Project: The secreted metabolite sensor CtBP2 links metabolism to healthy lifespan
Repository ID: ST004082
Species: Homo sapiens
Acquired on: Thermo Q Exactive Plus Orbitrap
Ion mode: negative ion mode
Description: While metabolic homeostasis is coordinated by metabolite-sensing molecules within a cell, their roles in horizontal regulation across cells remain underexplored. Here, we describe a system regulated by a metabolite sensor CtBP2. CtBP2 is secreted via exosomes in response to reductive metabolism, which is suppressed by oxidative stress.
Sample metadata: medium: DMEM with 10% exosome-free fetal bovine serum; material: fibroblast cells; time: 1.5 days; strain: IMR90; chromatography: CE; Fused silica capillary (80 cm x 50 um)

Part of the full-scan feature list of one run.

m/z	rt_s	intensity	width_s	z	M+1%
290.091	288	2.8e5	2	-	-
296.135	288	2.5e5	2	-	-
545.229	288	2.0e5	2	-	-
147.030	288	1.9e5	5	-	-
315.093	288	1.8e5	4	-	-
207.014	288	1.1e5	5	-	-
313.077	288	1.0e5	5	-	-
177.004	288	1.0e5	5	-	-
345.103	288	1.0e5	3	-	-
204.999	288	9.1e4	4	-	-
329.109	288	8.8e4	4	-	-
237.025	288	8.3e4	5	-	-
331.088	288	8.3e4	2	-	-
231.014	288	7.2e4	5	-	-
277.020	288	6.7e4	5	-	-
223.009	288	6.2e4	5	-	-
114.056	288	5.8e4	5	-	-
351.020	288	5.2e4	5	-	-
329.072	288	5.1e4	5	-	-
293.015	288	5.0e4	5	-	-
359.083	288	4.8e4	4	-	-
278.999	288	4.0e4	6	-	-
306.994	288	2.9e4	4	-	-
347.025	288	2.8e4	6	-	-
461.127	289	2.3e5	3	-	-
396.127	289	2.0e5	3	-	-
330.122	289	2.0e5	3	1	25
594.217	289	1.1e5	2	-	-
128.035	289	6.2e4	6	-	-
71.910	289	5.9e4	3	-	-
263.004	289	5.1e4	5	-	-
300.130	289	2.6e5	3	-	-
286.114	289	1.2e5	2	-	-
127.051	289	1.2e5	2	-	-
503.178	289	7.5e4	4	-	-
371.136	289	4.9e4	3	-	-
78.959	290	2.5e5	2	-	-
96.969	290	2.3e5	3	-	-
181.047	290	7.7e4	3	-	-
342.067	290	6.1e4	3	-	-
73.029	290	4.9e4	3	-	-
192.999	290	4.6e4	6	-	-
203.082	290	9.9e4	4	-	-
724.024	290	4.7e4	4	-	-
117.986	290	3.8e4	2	1	13
232.970	291	2.5e4	3	-	-
88.040	291	1.4e5	3	-	-
666.019	291	2.9e4	4	-	-
200.980	291	1.8e4	2	-	-
214.960	291	8.3e3	5	-	-
96.960	292	2.4e4	4	-	-
75.561	292	1.0e4	3	-	-
119.050	292	8.3e3	4	-	-
118.051	292	2.6e5	5	-	-
228.064	292	6.7e3	2	-	-
725.027	292	5.1e3	5	-	-
80.963	292	4.9e3	5	-	-
116.072	293	2.4e5	5	-	-
74.025	293	2.2e5	4	1	2
127.051	293	3.8e4	2	-	-
148.044	293	1.0e5	5	-	-
304.043	293	1.2e4	3	-	-
592.081	293	6.0e3	3	-	-
214.048	294	2.6e5	4	1	5
203.082	294	1.9e5	5	1	12
108.012	294	2.2e4	5	-	-
365.135	294	9.4e3	2	-	-
142.066	294	8.0e3	5	-	-
507.979	294	7.1e3	3	-	-
378.029	294	5.7e3	5	-	-
426.161	294	5.7e3	5	-	-
301.059	294	5.0e3	4	-	-
312.025	294	2.3e4	4	-	-
116.050	294	2.2e4	6	-	-
163.040	294	1.4e4	3	-	-
360.117	294	7.0e3	4	-	-
524.138	294	5.0e3	3	-	-
194.946	295	7.5e4	5	-	-
182.075	295	6.9e4	3	-	-
75.561	295	1.1e4	5	-	-
176.936	295	8.3e3	7	-	-
412.146	295	6.8e3	5	-	-
78.959	295	2.8e5	7	-	-
127.051	295	6.2e4	4	-	-
163.061	296	2.4e4	8	-	-
461.127	296	1.8e4	12	1	17
179.056	296	1.4e4	10	-	-
361.135	296	1.3e4	4	-	-
447.099	296	6.7e3	11	-	-
459.111	296	5.8e3	11	-	-
119.035	296	5.4e3	3	-	-
276.054	296	5.0e3	4	-	-
223.082	296	7.5e3	12	-	-
359.119	296	6.2e3	9	-	-
72.009	296	5.2e3	7	-	-
146.065	297	9.3e4	7	-	-
1007.369	297	1.9e4	8	1	39
147.045	297	1.7e4	3	-	-
181.067	297	9.3e3	6	-	-
533.190	297	2.0e4	7	1	16
115.999	297	6.3e3	10	-	-
310.141	297	6.2e3	6	-	-
481.091	297	5.7e3	5	-	-
244.067	297	5.6e3	9	-	-
245.043	297	5.1e3	7	-	-
148.044	298	1.5e5	5	-	-
278.043	298	1.5e4	5	-	-
383.114	298	1.1e4	6	-	-
101.072	298	7.1e3	8	-	-
530.172	298	6.8e3	7	-	-
119.050	299	1.3e4	5	-	-
241.049	299	7.6e3	6	-	-
364.065	299	5.3e3	12	-	-
128.035	299	3.1e4	11	-	-
147.045	299	2.0e4	4	-	-
533.692	299	1.1e4	6	-	-
166.078	299	5.0e3	7	-	-
88.988	300	2.7e5	10	-	-
182.075	300	8.6e4	12	-	-
696.030	300	1.2e4	12	-	-
246.020	300	7.3e3	5	-	-
711.012	300	6.2e3	13	-	-
225.061	300	5.7e3	9	-	-
683.018	300	5.5e3	10	-	-
154.062	300	4.4e4	4	-	-
163.040	300	1.8e4	6	-	-
93.034	300	1.2e4	10	-	-
325.125	300	1.1e4	8	-	-
262.048	300	1.0e4	11	-	-
336.141	300	8.6e3	3	-	-
277.033	300	5.2e3	8	-	-
243.038	301	2.4e5	8	-	-
148.044	301	1.9e5	4	1	6
146.065	301	1.4e5	5	1	11
116.983	301	1.2e5	4	-	-
127.051	301	9.0e4	5	-	-
377.025	301	5.3e4	16	-	-
326.135	301	2.3e4	6	-	-
235.057	301	1.4e4	7	-	-
75.561	301	1.2e4	5	-	-
145.065	301	1.2e4	11	-	-
666.019	301	8.1e3	4	-	-
211.082	301	7.2e3	10	-	-
145.044	301	6.9e3	5	-	-
280.103	301	6.6e3	7	-	-
286.102	301	6.3e3	6	-	-
345.145	301	5.8e3	9	-	-
662.262	301	5.7e3	9	-	-
145.080	301	4.9e3	6	-	-
90.992	301	4.9e3	8	-	-
291.131	301	1.6e5	8	1	13
682.014	301	3.7e4	13	-	-
274.141	301	1.6e4	8	-	-
341.015	301	6.9e3	9	-	-
398.130	301	5.0e3	9	-	-
89.991	302	1.0e4	10	-	-
145.056	302	5.8e3	8	-	-
313.113	302	1.7e4	6	-	-
105.039	302	9.3e3	5	-	-
378.080	302	5.2e3	10	-	-
448.167	302	5.0e3	7	-	-
286.114	303	6.3e4	11	1	11
480.183	303	5.3e4	8	1	22
264.120	303	5.0e4	6	1	13
146.059	303	1.9e4	12	-	-
244.042	303	1.2e4	11	-	-
239.077	303	9.5e3	5	-	-
269.051	303	6.8e3	7	-	-
507.204	303	6.3e3	8	-	-
71.014	303	5.0e3	8	-	-
88.988	303	3.0e5	4	-	-
250.104	303	1.3e4	8	-	-
128.055	303	6.1e3	10	-	-
145.079	303	5.9e3	8	-	-
78.959	304	3.4e5	5	-	-
104.035	304	2.3e5	8	-	-
710.009	304	3.0e4	10	-	-
131.046	304	2.5e4	3	-	-
578.160	304	1.7e4	9	1	27
270.076	304	1.2e4	3	-	-
570.178	304	1.1e4	7	-	-
266.088	304	1.1e4	8	-	-
432.102	304	7.4e3	5	-	-
118.048	304	6.9e3	4	-	-
739.072	304	6.3e3	6	-	-
676.137	304	5.7e3	4	-	-
75.009	304	5.3e3	6	-	-
763.466	304	5.1e3	6	-	-
168.066	304	8.4e3	10	-	-
221.984	305	8.0e4	3	-	-
202.012	305	2.5e4	3	-	-
176.936	305	1.4e4	8	-	-
390.900	305	1.1e4	3	-	-
223.093	305	6.5e3	3	-	-
278.056	305	4.9e3	3	-	-
300.130	305	1.9e5	12	1	10
216.028	305	1.3e5	4	1	5
74.025	305	1.2e5	8	1	3
292.923	305	3.1e4	18	-	-
237.109	305	2.0e4	4	1	14
334.125	305	1.9e4	7	-	-
75.561	305	1.4e4	4	-	-
279.052	305	1.3e4	5	-	-
515.914	305	1.2e4	8	-	-
72.009	305	9.7e3	8	-	-
284.941	305	7.6e3	7	-	-
214.039	305	5.8e3	5	-	-
259.091	305	5.0e3	3	-	-
79.957	306	2.3e4	4	-	-
307.089	306	7.8e3	5	-	-
267.073	306	6.3e3	5	-	-
174.041	306	5.2e3	4	-	-
116.983	306	1.3e5	2	-	-
88.988	307	2.0e5	3	-	-
279.039	307	5.4e3	5	-	-
404.063	307	5.3e3	8	-	-
181.067	307	5.0e3	6	-	-
116.983	307	1.5e5	8	-	-
313.125	307	1.8e4	11	1	15
502.039	307	8.5e3	6	-	-
307.114	307	8.0e3	9	-	-
306.086	308	1.1e5	11	1	9
417.937	308	1.8e4	13	-	-
75.561	308	1.3e4	3	-	-
155.002	308	1.2e4	15	-	-
640.929	308	8.0e3	11	-	-
214.960	308	5.0e3	3	-	-
131.046	309	1.1e5	5	-	-
79.957	309	4.8e4	4	-	-
76.970	310	1.0e4	10	-	-
409.956	310	6.1e3	11	-	-
431.101	311	8.1e3	9	-	-
446.971	311	5.1e3	8	-	-
229.023	312	3.0e4	5	-	-
78.959	312	3.1e5	7	-	-
214.002	312	3.3e4	10	-	-
436.994	312	2.2e4	8	-	-
464.031	312	1.7e4	5	1	11
125.007	312	1.3e4	8	-	-
114.019	312	1.0e4	7	-	-
106.981	312	5.7e3	7	-	-
249.022	313	2.1e5	6	1	5
221.984	313	1.9e5	10	1	3
472.013	313	8.1e4	6	1	6
79.957	313	7.4e4	5	1	6
444.975	313	5.3e4	8	-	-
597.028	313	3.3e4	6	1	11
319.961	313	2.6e4	12	-	-
695.004	313	2.4e4	6	1	13
499.051	313	2.3e4	6	-	-
113.036	313	1.5e4	8	-	-
374.036	313	1.4e4	6	-	-
722.042	313	1.3e4	5	1	14
820.019	313	1.2e4	6	-	-
271.004	313	1.0e4	7	-	-
792.982	313	9.7e3	7	1	21
76.970	313	9.2e3	3	-	-
311.979	313	8.1e3	11	-	-
589.046	313	6.2e3	5	-	-
571.985	313	6.0e3	7	-	-
986.299	313	5.8e3	4	-	-
821.413	313	5.6e3	3	3	126
917.997	313	5.5e3	6	-	-
346.998	313	5.5e4	7	1	4
569.990	313	3.8e4	7	-	-
300.181	313	1.5e4	7	1	13
75.561	313	1.4e4	6	-	-
847.058	313	7.8e3	4	-	-
765.944	313	6.9e3	9	-	-
985.898	313	5.1e3	4	1	64
667.967	314	2.0e4	8	1	12
542.952	314	1.8e4	11	1	9
125.004	314	6.2e3	8	-	-
501.046	314	5.2e3	4	-	-
821.580	314	5.1e3	6	2	63
251.018	314	1.8e4	7	-	-
624.065	314	7.7e3	5	-	-
556.115	314	6.6e3	6	-	-
256.061	315	1.1e4	6	-	-
529.077	315	8.0e3	9	-	-
78.959	315	3.1e5	2	-	-
131.046	315	2.9e5	7	1	4
229.023	316	5.3e4	4	-	-
116.983	316	3.8e4	5	-	-
613.891	316	5.7e3	4	-	-
186.965	317	1.0e5	9	1	2
76.970	317	1.4e4	3	-	-
221.060	317	3.9e4	3	-	-
108.996	317	3.0e4	11	-	-
75.561	317	1.6e4	4	-	-
284.941	318	9.3e3	8	-	-
88.988	318	1.3e5	3	-	-
174.947	318	3.2e4	4	-	-
76.970	319	1.6e4	4	-	-
155.002	319	1.3e4	18	-	-
222.063	319	6.5e3	3	-	-
94.981	320	4.3e4	7	-	-
176.936	320	2.4e4	6	-	-
110.985	320	9.6e3	45	-	-
98.974	320	6.0e3	7	-	-
688.727	321	6.1e3	3	2	61
76.970	322	1.4e4	4	-	-
311.055	322	7.4e3	7	-	-
680.730	322	5.4e3	3	1	29
88.988	322	8.5e4	2	-	-
94.981	322	4.1e4	3	-	-
164.039	322	1.6e4	7	-	-
991.893	324	8.5e3	5	-	-
991.693	325	1.5e4	4	-	-
991.291	325	1.2e4	3	1	31
991.492	325	1.1e4	5	-	-
992.093	325	6.2e3	4	-	-
825.908	325	5.1e3	3	3	117
708.063	325	4.9e3	4	-	-
741.071	326	9.0e3	4	3	123
710.944	326	7.4e3	8	1	16
221.060	326	2.6e5	7	1	8
319.037	326	8.1e4	6	1	8
417.013	326	2.7e4	6	-	-
612.967	326	1.5e4	8	-	-
514.990	326	1.3e4	7	-	-
707.920	326	5.4e3	5	-	-
341.146	327	8.1e3	7	-	-
708.206	327	5.0e3	4	-	-
614.241	328	1.0e4	4	1	18
377.025	329	4.1e4	8	-	-
176.936	329	3.2e4	9	-	-
280.052	329	8.0e3	8	-	-
292.923	330	1.1e5	31	-	-
76.970	330	1.5e4	6	-	-
586.854	330	1.1e4	20	-	-
98.974	330	7.4e3	10	-	-
94.981	331	4.3e4	6	-	-
357.141	331	4.1e4	5	1	16
455.118	331	1.5e4	6	-	-
553.095	331	5.4e3	5	-	-
158.925	332	9.8e3	32	-	-
243.098	332	6.3e3	7	-	-
76.970	332	1.7e4	3	-	-
671.262	333	1.4e4	3	1	28
163.061	333	5.1e3	10	-	-
96.960	333	2.6e4	5	-	-
155.002	334	1.4e4	12	-	-
657.247	334	1.0e4	3	1	26
610.799	335	1.8e4	19	-	-
98.974	335	7.0e3	5	-	-
512.822	336	1.6e4	16	1	6
452.188	336	7.1e3	4	-	-
433.099	336	5.1e3	3	-	-
94.981	336	5.3e4	10	-	-
174.947	336	4.4e4	8	-	-
108.996	336	4.3e4	6	-	-
76.970	336	1.9e4	5	-	-
352.890	336	5.2e3	13	-	-
181.072	337	1.0e5	2	-	-
438.172	337	8.9e3	3	1	24
180.033	338	2.0e4	4	-	-
73.029	338	1.1e4	22	-	-
151.040	339	2.0e4	3	1	10
75.561	340	1.8e4	5	-	-
76.970	340	1.7e4	2	-	-
141.017	340	1.2e4	106	-	-
180.033	341	4.8e4	2	1	5
176.936	341	2.8e4	3	-	-
278.010	341	1.8e4	3	-	-
603.277	341	6.5e3	3	1	26
412.882	341	6.1e3	23	-	-
375.987	341	5.7e3	3	-	-
254.913	342	5.9e3	13	-	-
181.072	342	1.0e5	6	1	6
279.048	342	2.9e4	6	1	7
241.093	342	2.7e4	4	1	10
377.025	342	1.4e4	6	-	-
260.125	343	8.7e3	3	-	-
236.902	343	1.2e4	16	-	-
292.914	343	7.0e3	11	-	-
174.947	344	4.0e4	9	-	-
194.937	344	1.5e4	11	-	-
334.879	344	1.4e4	15	-	-
216.928	344	8.6e3	22	-	-
564.303	344	7.9e3	3	1	28
414.845	344	5.4e3	12	-	-
314.905	344	5.2e3	25	-	-
390.900	344	4.7e4	21	-	-
176.936	344	2.9e4	6	-	-
488.877	344	2.1e4	21	-	-
76.970	345	1.7e4	7	-	-
73.029	345	1.2e4	19	-	-
432.856	345	7.2e3	9	-	-
241.093	345	1.9e4	2	-	-
94.980	346	4.8e4	8	-	-
75.561	346	1.7e4	5	-	-
452.167	346	1.3e4	3	1	27
595.288	346	5.7e3	4	1	33
569.272	346	4.8e3	6	1	34
619.288	347	1.6e4	5	1	42
73.569	347	7.3e4	2	-	-
956.034	347	3.2e4	5	-	-
907.044	347	8.1e3	4	-	-
711.089	348	2.2e5	3	2	56
